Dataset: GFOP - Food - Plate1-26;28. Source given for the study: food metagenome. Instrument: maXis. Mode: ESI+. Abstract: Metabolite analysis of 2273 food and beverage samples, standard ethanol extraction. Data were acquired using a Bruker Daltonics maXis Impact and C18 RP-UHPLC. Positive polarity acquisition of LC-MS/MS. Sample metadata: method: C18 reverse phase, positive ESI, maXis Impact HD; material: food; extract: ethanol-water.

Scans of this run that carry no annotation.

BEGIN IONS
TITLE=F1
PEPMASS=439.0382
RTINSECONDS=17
96.9219 19
98.9176 6
203.0513 8
365.1054 100
366.1054 12
381.0780 18
END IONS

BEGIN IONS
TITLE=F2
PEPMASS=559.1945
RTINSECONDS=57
146.0601 10
188.0707 100
189.0734 13
205.0974 27
END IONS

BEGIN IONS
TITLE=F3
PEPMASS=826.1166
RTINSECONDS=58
188.0711 25
203.0535 4
205.0971 15
622.0290 100
623.0339 14
END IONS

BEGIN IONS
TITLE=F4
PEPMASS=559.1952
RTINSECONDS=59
146.0600 8
188.0704 100
189.0736 13
205.0969 25
END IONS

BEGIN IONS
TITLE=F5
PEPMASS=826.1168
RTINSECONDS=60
188.0700 29
189.0737 5
203.0545 6
205.0965 13
622.0286 100
623.0305 15
END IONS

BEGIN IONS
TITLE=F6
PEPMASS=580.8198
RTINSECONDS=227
70.0662 16
84.0818 5
101.0716 6
120.0816 9
129.1017 51
130.0486 15
130.1057 5
147.0755 39
183.1492 100
184.1513 14
187.1070 18
200.1408 7
207.1133 10
211.1443 28
215.1033 12
228.1354 7
229.1174 14
246.1444 13
254.1875 7
276.1698 18
284.1244 10
302.1348 18
326.1719 74
327.1761 13
328.1842 6
356.1927 7
356.2292 7
363.2007 9
397.2468 15
404.2292 6
425.2392 13
473.2495 8
491.2633 9
502.2976 8
572.3087 6
580.8180 31
END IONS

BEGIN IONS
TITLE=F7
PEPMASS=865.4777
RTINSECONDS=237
84.0814 5
129.1013 31
130.1064 4
147.0754 8
185.1631 13
213.1590 4
228.1355 5
228.1693 5
246.1438 9
247.1510 3
341.1472 5
356.1971 3
358.1620 6
374.2068 5
456.2853 11
491.2812 3
502.2903 5
553.2920 5
570.3250 10
590.3248 6
683.3432 3
736.4034 5
737.3995 5
742.9006 3
743.4121 8
759.3976 11
759.8995 4
760.4074 7
778.9451 4
792.4415 10
792.9498 7
793.4457 4
835.4859 4
857.4742 4
857.9638 3
865.4788 100
END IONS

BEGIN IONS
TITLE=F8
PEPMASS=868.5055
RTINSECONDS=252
867.4892 2
868.3453 2
868.5082 100
END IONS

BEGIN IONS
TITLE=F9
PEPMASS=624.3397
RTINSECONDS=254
477.9899 5
540.0072 11
622.0291 100
END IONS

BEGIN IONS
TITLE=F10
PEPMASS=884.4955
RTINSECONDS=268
882.4941 5
884.4997 100
END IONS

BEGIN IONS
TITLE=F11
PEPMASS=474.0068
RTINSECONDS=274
84.0796 5
98.9758 10
110.0711 20
120.0816 14
129.0544 5
129.1035 13
143.0019 10
152.9816 8
158.9953 14
161.0117 5
173.1296 11
177.0089 10
189.0094 5
201.0059 5
201.1236 9
218.1422 5
219.0183 10
219.1457 7
237.0263 19
253.0953 5
273.0307 7
308.6795 17
309.1872 6
317.6836 40
318.1861 11
342.6961 5
380.3268 6
380.7014 39
381.2040 11
389.7042 18
398.3392 100
399.3462 29
440.3536 7
445.7482 16
446.2482 9
454.3290 8
END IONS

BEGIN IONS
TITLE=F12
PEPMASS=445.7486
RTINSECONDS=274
129.0558 4
398.3422 90
399.3456 28
400.3506 4
445.7471 100
END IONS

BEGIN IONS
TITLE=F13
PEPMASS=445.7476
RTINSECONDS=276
85.0279 6
398.3411 100
399.3462 27
400.3550 6
445.7482 100
END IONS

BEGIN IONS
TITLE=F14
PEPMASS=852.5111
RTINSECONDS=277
852.5118 100
END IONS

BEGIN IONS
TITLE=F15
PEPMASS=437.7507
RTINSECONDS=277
129.0530 13
218.1489 12
398.3404 100
399.3452 48
437.7490 56
END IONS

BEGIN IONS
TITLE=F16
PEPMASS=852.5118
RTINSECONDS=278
852.5112 100
END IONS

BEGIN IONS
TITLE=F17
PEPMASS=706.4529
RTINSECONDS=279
644.0102 2
706.4525 100
END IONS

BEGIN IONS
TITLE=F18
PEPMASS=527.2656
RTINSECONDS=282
84.0455 5
86.0972 6
101.0725 8
110.0716 15
118.0842 8
120.0807 69
121.0839 7
131.0482 5
165.1026 8
166.0881 7
173.1292 12
183.1140 13
183.1481 22
187.1105 6
201.1220 6
211.1452 21
215.1032 6
217.1348 6
219.1496 4
229.1180 23
241.0811 6
242.0836 4
245.1306 6
254.1833 4
276.1356 6
326.1180 4
326.1713 100
327.1795 9
328.1895 6
338.1848 6
397.2439 20
425.2387 42
426.2446 7
510.3221 9
522.2612 4
END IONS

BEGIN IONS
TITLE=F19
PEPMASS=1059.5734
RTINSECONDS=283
183.1459 4
211.1391 4
258.1046 4
276.1330 7
326.1714 26
327.1768 8
328.1868 7
375.1903 5
389.2180 4
397.2449 9
398.2450 2
425.2419 36
426.2437 9
439.2517 3
510.3246 7
511.3332 3
518.2729 2
520.3047 3
522.2558 5
538.3233 31
539.3254 10
540.3162 2
635.3394 6
685.3948 13
686.3933 9
702.4447 3
785.4542 2
796.4260 3
813.4446 8
814.4597 7
925.4664 2
942.4933 11
943.4933 6
944.5099 3
1059.5713 100
END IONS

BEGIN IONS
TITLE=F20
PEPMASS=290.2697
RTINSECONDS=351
88.0758 17
118.0844 8
242.2488 100
243.2524 17
272.2620 4
290.2681 38
END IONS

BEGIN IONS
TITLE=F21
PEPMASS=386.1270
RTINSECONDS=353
106.0666 6
108.0448 6
125.0580 9
156.0110 6
215.0929 6
229.1082 100
230.1147 46
231.1236 34
293.0689 5
320.1510 8
386.1307 53
END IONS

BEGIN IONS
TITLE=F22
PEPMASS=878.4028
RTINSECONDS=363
308.1262 100
309.1289 19
326.1367 14
END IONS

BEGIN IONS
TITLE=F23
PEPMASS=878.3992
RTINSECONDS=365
308.1255 100
309.1292 19
326.1360 10
END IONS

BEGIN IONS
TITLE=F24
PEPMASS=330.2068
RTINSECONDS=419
72.0798 5
98.0596 4
105.0301 5
131.0486 6
135.0446 100
136.0477 15
149.0165 6
149.0585 7
161.0569 5
208.1705 5
229.1205 5
330.2052 16
END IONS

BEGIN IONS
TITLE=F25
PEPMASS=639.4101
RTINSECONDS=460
184.0752 3
639.4088 100
END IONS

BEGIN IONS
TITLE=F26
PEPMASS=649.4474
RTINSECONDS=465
184.0714 3
649.4505 100
END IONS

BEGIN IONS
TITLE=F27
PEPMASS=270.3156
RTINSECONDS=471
71.0858 6
85.1004 11
270.3171 100
END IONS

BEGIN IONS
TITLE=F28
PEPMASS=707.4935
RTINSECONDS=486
579.5301 3
707.4905 100
END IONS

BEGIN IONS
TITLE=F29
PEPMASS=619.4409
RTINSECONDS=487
289.9424 6
331.9535 8
351.9603 6
353.9579 5
393.9717 20
413.9780 11
415.9734 14
455.9875 18
457.9834 5
475.9953 19
477.9902 37
540.0066 100
541.0118 8
558.0172 34
619.4397 84
END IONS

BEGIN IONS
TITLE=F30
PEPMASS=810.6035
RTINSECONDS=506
146.9789 4
184.0734 100
185.0762 6
683.5981 6
684.6129 5
686.6078 12
687.6163 7
748.4995 4
807.5714 6
810.5994 13
END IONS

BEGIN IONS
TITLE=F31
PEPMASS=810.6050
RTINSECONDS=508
146.9806 7
184.0732 100
185.0773 6
683.6008 4
686.6090 18
687.6074 7
748.4907 4
807.5702 5
808.5751 6
810.6011 14
END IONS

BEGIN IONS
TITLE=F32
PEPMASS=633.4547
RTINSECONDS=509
631.5656 3
633.4557 100
END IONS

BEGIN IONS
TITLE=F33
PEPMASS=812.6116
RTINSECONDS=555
184.0733 100
185.0771 4
629.5480 4
683.5895 8
684.6039 10
686.6071 20
687.6099 13
690.6418 9
810.6019 12
812.6138 37
END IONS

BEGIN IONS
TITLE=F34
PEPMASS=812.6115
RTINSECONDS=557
184.0732 100
185.0785 5
683.5969 12
684.6028 7
686.6060 26
687.6082 8
690.6378 7
691.6409 4
810.5967 9
812.6172 33
END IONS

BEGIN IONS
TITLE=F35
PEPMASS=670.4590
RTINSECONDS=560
573.4874 6
575.5118 5
667.4033 9
668.4089 4
670.4544 100
END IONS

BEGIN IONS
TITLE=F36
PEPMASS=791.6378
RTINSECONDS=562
184.0731 35
185.0764 6
262.2498 4
280.2617 9
298.2738 14
646.6149 4
664.6245 100
665.6292 41
666.6340 11
END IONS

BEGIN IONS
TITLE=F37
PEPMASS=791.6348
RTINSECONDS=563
184.0733 43
185.0763 9
262.2523 4
280.2639 9
298.2742 11
646.6183 6
664.6249 100
665.6277 44
666.6304 11
END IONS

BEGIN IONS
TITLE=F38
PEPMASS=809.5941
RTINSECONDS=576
146.9811 22
184.0741 100
185.0749 6
603.5439 5
625.5184 13
626.5194 5
683.6013 20
684.5991 12
686.6057 20
687.6070 6
749.5100 13
750.5148 5
806.5750 7
END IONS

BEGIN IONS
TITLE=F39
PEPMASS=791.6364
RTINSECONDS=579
184.0733 100
185.0764 18
186.0780 6
262.2524 4
280.2642 6
298.2754 12
646.6155 5
664.6249 82
665.6269 29
666.6328 9
788.6091 10
END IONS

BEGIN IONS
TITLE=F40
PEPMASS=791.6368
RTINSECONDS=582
184.0736 100
185.0770 19
186.0780 7
280.2635 8
298.2747 10
646.6129 4
664.6237 78
665.6274 32
666.6309 10
788.6058 10
END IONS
